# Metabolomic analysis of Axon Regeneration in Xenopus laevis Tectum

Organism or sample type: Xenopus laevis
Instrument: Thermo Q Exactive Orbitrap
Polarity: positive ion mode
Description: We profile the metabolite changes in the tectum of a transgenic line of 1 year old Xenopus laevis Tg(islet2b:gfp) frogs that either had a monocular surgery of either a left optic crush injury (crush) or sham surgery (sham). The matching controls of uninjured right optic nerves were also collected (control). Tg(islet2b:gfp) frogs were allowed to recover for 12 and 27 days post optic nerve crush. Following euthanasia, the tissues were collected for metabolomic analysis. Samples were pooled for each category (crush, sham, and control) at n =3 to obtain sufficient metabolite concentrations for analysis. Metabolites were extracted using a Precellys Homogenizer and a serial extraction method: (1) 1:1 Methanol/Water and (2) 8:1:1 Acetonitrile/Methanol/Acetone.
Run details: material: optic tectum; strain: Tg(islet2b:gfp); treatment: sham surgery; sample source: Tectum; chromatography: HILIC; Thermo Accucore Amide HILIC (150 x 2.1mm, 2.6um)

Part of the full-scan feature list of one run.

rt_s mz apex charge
158 434.266 4.1e5 -
158 188.164 4.1e5 -
158 214.252 4.1e5 -
158 286.310 4.1e5 -
158 90.092 4.0e5 -
158 172.169 4.0e5 -
158 763.377 3.9e5 -
158 495.089 3.9e5 -
158 632.494 3.8e5 -
158 159.113 3.8e5 -
158 244.190 3.8e5 -
158 174.149 3.7e5 -
158 291.215 3.7e5 -
158 277.077 3.7e5 -
158 116.144 3.7e5 -
158 633.296 3.6e5 -
158 472.362 3.6e5 -
158 220.090 3.6e5 -
158 156.138 3.5e5 -
158 150.127 3.5e5 -
158 384.346 3.5e5 -
158 155.154 3.5e5 -
158 242.247 3.5e5 -
158 550.627 3.5e5 -
158 278.067 3.4e5 -
158 328.320 3.4e5 -
158 91.054 3.3e5 -
158 280.299 3.3e5 -
158 465.260 3.3e5 -
158 173.107 3.3e5 -
158 193.181 3.2e5 -
158 286.273 3.2e5 -
158 144.138 3.2e5 -
158 796.540 3.2e5 -
158 362.304 3.1e5 -
158 210.135 3.1e5 -
158 708.509 3.1e5 -
158 186.185 3.1e5 -
158 145.133 3.1e5 -
158 585.287 3.1e5 -
158 190.086 3.1e5 -
158 276.268 3.0e5 -
158 140.068 3.0e5 -
158 541.261 3.0e5 -
158 387.086 3.0e5 -
158 214.216 2.9e5 -
158 106.065 2.9e5 -
158 117.102 2.9e5 -
158 255.156 2.9e5 -
158 165.138 2.8e5 -
158 482.404 2.8e5 -
158 156.042 2.8e5 -
158 212.200 2.8e5 -
158 310.221 2.7e5 -
158 481.260 2.7e5 -
158 190.107 2.7e5 -
158 499.221 2.7e5 -
158 196.144 2.6e5 -
158 810.505 2.6e5 -
158 236.150 2.6e5 -
158 330.226 2.6e5 -
158 382.439 2.6e5 -
158 280.190 2.6e5 -
158 155.075 2.6e5 -
158 483.247 2.6e5 -
158 508.580 2.6e5 -
158 138.091 2.6e5 -
158 625.391 2.5e5 -
158 428.336 2.4e5 -
158 336.273 2.4e5 -
158 480.289 2.4e5 -
158 378.197 2.4e5 -
158 134.096 2.3e5 -
158 830.501 2.2e5 -
158 206.102 2.2e5 -
158 358.330 2.2e5 -
158 226.951 2.1e5 -
158 162.127 2.1e5 -
158 394.322 2.1e5 -
159 177.088 2.4e5 -
161 284.339 7.1e5 -
161 240.180 4.8e5 -
161 284.341 3.8e5 -
161 138.043 3.4e5 -
161 200.054 3.0e5 -
161 173.078 1.1e5 -
161 141.102 9.7e4 -
161 321.297 9.2e4 -
161 864.550 8.4e4 -
165 95.024 2.3e5 -
165 92.945 9.6e4 -
166 84.058 8.5e5 -
166 272.257 3.1e5 -
166 810.504 2.5e5 1
166 610.369 2.4e5 -
166 564.357 1.8e5 -
166 789.422 1.4e5 -
166 239.148 1.2e5 -
166 746.509 1.2e5 -
167 71.024 9.0e5 -
